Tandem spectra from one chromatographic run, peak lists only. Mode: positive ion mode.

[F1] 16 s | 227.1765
78.8859:2, 83.0856:3, 100.1115:64, 157.0999:2, 199.0753:4,
209.1642:40, 227.1747:100

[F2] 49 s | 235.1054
111.0531:18, 113.9627:2, 131.9736:4, 133.1009:2, 137.9172:1,
151.0384:48, 161.0952:1, 175.0748:2, 175.1105:3, 175.1470:2,
177.1253:1, 179.1056:2, 189.0902:3, 189.1265:2, 189.1618:1,
193.1214:1, 207.1006:2, 211.9297:1, 217.0851:3, 217.1210:3,
217.1582:3, 227.0129:2, 235.1062:100

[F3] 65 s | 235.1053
111.0531:17, 113.9633:1, 131.9733:1, 135.1167:1, 147.1160:1,
151.0384:47, 151.0745:1, 159.0725:1, 161.0952:2, 175.0742:1,
175.1108:1, 175.1477:2, 189.0903:2, 189.1273:2, 207.1009:1,
217.0860:2, 217.1229:2, 217.1574:3, 235.1061:100

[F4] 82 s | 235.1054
111.0531:17, 133.0996:1, 147.0794:1, 147.1159:1, 151.0384:48,
159.1159:1, 175.0367:1, 175.0749:2, 175.1115:2, 175.1481:2,
179.1048:1, 189.0907:2, 189.1273:2, 193.1219:2, 199.1474:1,
217.0132:1, 217.0846:1, 217.1216:2, 217.1587:2, 235.1062:100

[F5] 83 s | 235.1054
111.0531:16, 151.0384:47, 161.1322:1, 175.0746:1, 175.1112:2,
175.1476:2, 177.0905:1, 189.0907:2, 189.1268:1, 189.1640:1,
193.1224:2, 199.1476:1, 207.1006:1, 217.0132:1, 217.0871:2,
217.1225:2, 217.1583:2, 235.1060:100

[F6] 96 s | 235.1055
111.0531:18, 130.9781:1, 148.9890:3, 151.0384:47, 151.0742:1,
175.0743:2, 175.1105:2, 179.1063:1, 189.0907:1, 189.1267:2,
207.0300:3, 207.1010:2, 217.0129:1, 217.0864:2, 217.1216:2,
217.1588:2, 235.1060:100

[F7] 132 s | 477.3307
77.9324:3, 113.0461:3, 113.0943:3, 119.8527:2, 128.1656:3,
172.0953:3, 187.0838:3, 189.7793:3, 213.1632:3, 227.1646:4,
233.7391:3, 249.1562:58, 250.1597:100, 251.1620:52, 271.7695:3,
288.8221:3

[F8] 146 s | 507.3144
124.9515:2, 176.8105:2, 231.1566:2, 242.7450:2, 265.1514:100,
296.2457:2, 299.1283:3, 334.1744:2, 339.9745:2, 437.9295:2,
461.2423:4, 507.3130:60

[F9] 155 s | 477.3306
209.1634:3, 246.1390:3, 249.1568:75, 250.1601:100, 251.1626:66,
307.1107:4

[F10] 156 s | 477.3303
249.1567:68, 250.1600:100, 251.1623:62, 307.1132:3

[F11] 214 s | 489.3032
489.3032:100

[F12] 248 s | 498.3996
209.1648:4, 210.1482:6, 226.1418:2, 226.1897:4, 246.1476:3,
326.2768:2, 336.2261:8, 435.3308:41, 453.3419:100, 478.3008:3,
480.2455:6, 480.3012:2

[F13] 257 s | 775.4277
775.4265:100, 775.5454:3, 775.6033:3

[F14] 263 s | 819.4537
819.4532:100, 819.6454:3

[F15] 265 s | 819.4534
819.4521:100, 819.5852:3, 819.6442:3

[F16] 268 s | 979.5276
63.0846:1, 64.9424:1, 79.0162:1, 79.9659:1, 88.9001:1,
127.1165:1, 131.9137:1, 145.0810:1, 194.0403:1, 224.0992:1,
240.0897:1, 303.0222:1, 387.4567:1, 699.5806:2, 813.4627:1,
880.7583:2, 900.8773:1, 979.5251:100

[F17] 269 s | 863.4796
863.4785:100, 863.6862:3

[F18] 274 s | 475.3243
474.3116:85, 475.3221:100

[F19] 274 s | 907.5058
907.5046:100, 907.6579:4, 907.7267:3

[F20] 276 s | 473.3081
473.3090:100

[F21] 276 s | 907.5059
907.5047:100, 907.6567:3

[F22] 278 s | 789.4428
789.4418:100, 789.5652:3, 789.6234:3

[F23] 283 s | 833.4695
833.4684:100

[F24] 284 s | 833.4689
833.4681:100, 833.6023:3, 833.6651:3

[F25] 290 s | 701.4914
701.4905:100

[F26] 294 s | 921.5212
921.5200:100, 921.6755:4, 921.7484:4

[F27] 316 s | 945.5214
63.9687:1, 84.9519:1, 94.9948:1, 119.0263:1, 251.8813:1,
280.0494:1, 314.2115:1, 417.2057:3, 420.2471:1, 435.2188:9,
436.2182:3, 441.0417:1, 441.3375:1, 454.7832:1, 475.2491:27,
476.2505:4, 485.5520:1, 486.0960:1, 493.2597:53, 494.2640:8,
533.2921:18, 534.2889:3, 541.9793:2, 551.3014:25, 552.3056:5,
587.8712:1, 705.2643:1, 945.5198:100

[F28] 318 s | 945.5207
59.0347:1, 98.0703:1, 137.8756:1, 143.1643:1, 148.1940:1,
222.8328:1, 226.1497:1, 237.1300:1, 240.1533:1, 277.7856:1,
393.3805:1, 401.8391:1, 417.2070:4, 435.2182:13, 450.9429:1,
475.2491:25, 476.2537:6, 493.2601:52, 494.2633:11, 527.9550:1,
533.2906:19, 534.2939:4, 549.2789:1, 551.3021:31, 552.3066:6,
609.3345:2, 616.6284:1, 779.4263:1, 850.1888:1, 866.9482:1,
945.5197:100

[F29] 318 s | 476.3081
475.3244:21, 476.3082:100

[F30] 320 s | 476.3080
114.0911:1, 476.3091:100

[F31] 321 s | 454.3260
100.1117:4, 114.0905:1, 139.9143:1, 142.8273:1, 153.1406:1,
167.0780:2, 184.0720:3, 194.8241:1, 207.1394:1, 209.1644:9,
210.1484:36, 211.1504:2, 226.1895:3, 227.1759:3, 227.1935:1,
228.1587:13, 245.1828:2, 294.2052:2, 309.0110:1, 309.2526:1,
327.2612:9, 336.2274:15, 337.2052:7, 378.3831:1, 436.1538:1,
436.3188:42, 454.3307:100

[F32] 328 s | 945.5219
89.0581:4, 417.2064:13, 435.2196:12, 475.2496:43, 493.2599:98,
494.2618:5, 533.2909:22, 534.2935:3, 551.3014:100, 552.3058:4,
609.3422:14, 945.5190:73

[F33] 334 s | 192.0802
132.0887:1, 145.0646:1, 146.1042:1, 155.8213:1, 156.1740:1,
164.1068:1, 169.0642:29, 192.0797:100

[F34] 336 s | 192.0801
68.0095:1, 134.8293:1, 146.1031:1, 152.0579:2, 156.1735:1,
164.0686:1, 164.1052:1, 167.0836:1, 168.9762:1, 169.0641:28,
172.0042:1, 174.1345:1, 181.2319:1, 183.0633:1, 192.0793:100

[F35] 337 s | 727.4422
152.0594:1, 727.4421:100

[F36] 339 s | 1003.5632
96.0701:1, 119.0253:1, 141.8538:1, 144.9695:1, 152.0511:2,
152.0635:2, 167.0780:3, 178.8283:1, 180.1400:2, 187.1340:1,
269.9097:1, 271.9422:1, 307.7511:1, 357.2163:1, 361.7735:1,
435.2180:4, 475.2487:10, 476.2546:3, 493.2592:31, 494.2621:7,
526.9902:1, 533.2906:21, 534.2908:4, 551.3007:35, 552.3026:10,
561.2591:1, 591.3269:7, 592.3341:1, 595.4990:1, 609.3427:9,
610.3422:2, 678.4935:1, 759.8420:1, 930.5911:1, 985.5620:1,
1003.5604:100

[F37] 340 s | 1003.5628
89.9564:1, 435.2187:3, 475.2489:13, 476.2549:3, 491.0638:1,
491.2491:1, 493.2597:31, 494.2643:6, 533.2912:21, 534.2939:6,
551.3013:40, 552.3046:10, 591.3344:6, 592.3294:2, 609.3432:8,
610.3412:3, 936.0901:1, 1003.5605:100

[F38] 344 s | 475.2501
474.2983:2, 475.2469:100, 475.3195:21

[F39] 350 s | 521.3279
520.2785:18, 521.3293:100

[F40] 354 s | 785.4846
595.3169:1, 785.4838:100

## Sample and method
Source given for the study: environmental samples
MS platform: LTQ Orbitrap Elite
Material: sea spray aerosol on filter
Title: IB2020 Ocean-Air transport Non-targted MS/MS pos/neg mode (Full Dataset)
